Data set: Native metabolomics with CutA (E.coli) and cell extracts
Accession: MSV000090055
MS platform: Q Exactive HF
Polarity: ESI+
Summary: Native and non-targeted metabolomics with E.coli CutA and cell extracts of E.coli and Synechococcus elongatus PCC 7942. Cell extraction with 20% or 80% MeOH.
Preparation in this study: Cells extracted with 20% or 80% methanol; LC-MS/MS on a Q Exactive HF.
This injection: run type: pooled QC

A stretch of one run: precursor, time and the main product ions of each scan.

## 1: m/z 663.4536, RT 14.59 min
* 55.0280/34
* 57.0706/196
* 251.0477/27
* 327.0779/348
* 383.1405/466
* 439.2031/620
* 495.2656/999
* 551.3281/341
* 607.3906/84

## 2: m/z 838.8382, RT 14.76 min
* 90.9771/550
* 158.9641/547
* 219.0157/77
* 226.9515/999
* 294.9368/52
* 303.3228/21
* 362.9269/174
* 430.9132/48

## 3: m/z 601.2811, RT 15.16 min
* 74.0970/999
* 210.1178/47
* 213.8222/53
* 244.2215/49
* 259.1682/80
* 303.3240/110
* 331.1163/52

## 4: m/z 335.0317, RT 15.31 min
* 100.9911/22
* 112.9913/21
* 131.0018/236
* 149.0121/517
* 167.0225/97
* 186.9578/76
* 199.0142/21
* 204.9686/47
* 225.8181/27
* 228.9692/60
* 242.9845/761
* 246.9788/36
* 260.9950/999
* 284.0099/46

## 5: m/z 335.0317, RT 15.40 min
* 131.0016/208
* 149.0120/452
* 167.0219/87
* 186.9583/70
* 204.9690/53
* 228.9684/70
* 242.9582/48
* 242.9845/727
* 243.0125/39
* 246.9780/53
* 260.9951/999
* 284.0109/45
* 303.3308/38

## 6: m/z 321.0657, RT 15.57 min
* 142.9819/85
* 154.9816/224
* 168.9972/67
* 172.9928/128
* 180.9969/95
* 199.0082/469
* 211.0079/257
* 220.8719/62
* 220.8964/149
* 228.9788/124
* 229.0187/999
* 246.9864/83
* 303.3326/64

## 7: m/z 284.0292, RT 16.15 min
* 69.9092/294
* 91.0581/675
* 269.9767/999
* 269.9994/998

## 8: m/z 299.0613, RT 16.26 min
* 73.0472/142
* 84.8952/37
* 91.0578/227
* 93.0544/80
* 225.0415/47
* 227.0399/112
* 267.0168/52
* 268.9966/346
* 283.0490/272
* 285.0276/999
* 299.0610/135

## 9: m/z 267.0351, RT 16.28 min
* 73.0475/633
* 91.0578/999
* 103.0741/63
* 151.9445/67
* 186.0785/73
* 221.9154/93
* 227.0232/113
* 229.0007/294
* 246.0107/75
* 247.0106/87
* 252.9815/195
* 265.0191/161
* 267.0341/214

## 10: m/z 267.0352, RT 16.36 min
* 73.0474/606
* 89.8894/59
* 91.0579/999
* 91.0638/130
* 155.8914/69
* 203.0811/71
* 221.9086/87
* 227.0218/86
* 229.0010/278
* 247.0128/84
* 252.9830/193
* 262.0603/67
* 265.0208/106
* 267.0320/116

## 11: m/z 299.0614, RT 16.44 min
* 73.0474/139
* 91.0578/273
* 93.0546/104
* 121.9166/32
* 206.2263/32
* 220.2057/130
* 220.2296/32
* 225.0433/49
* 226.0446/40
* 227.0407/115
* 267.0171/64
* 268.9966/409
* 283.0506/205
* 284.0311/45
* 285.0278/999
* 299.0619/95

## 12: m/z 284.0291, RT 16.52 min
* 91.0578/453
* 93.0547/323
* 139.9756/182
* 225.8001/208
* 269.9741/500
* 269.9980/999
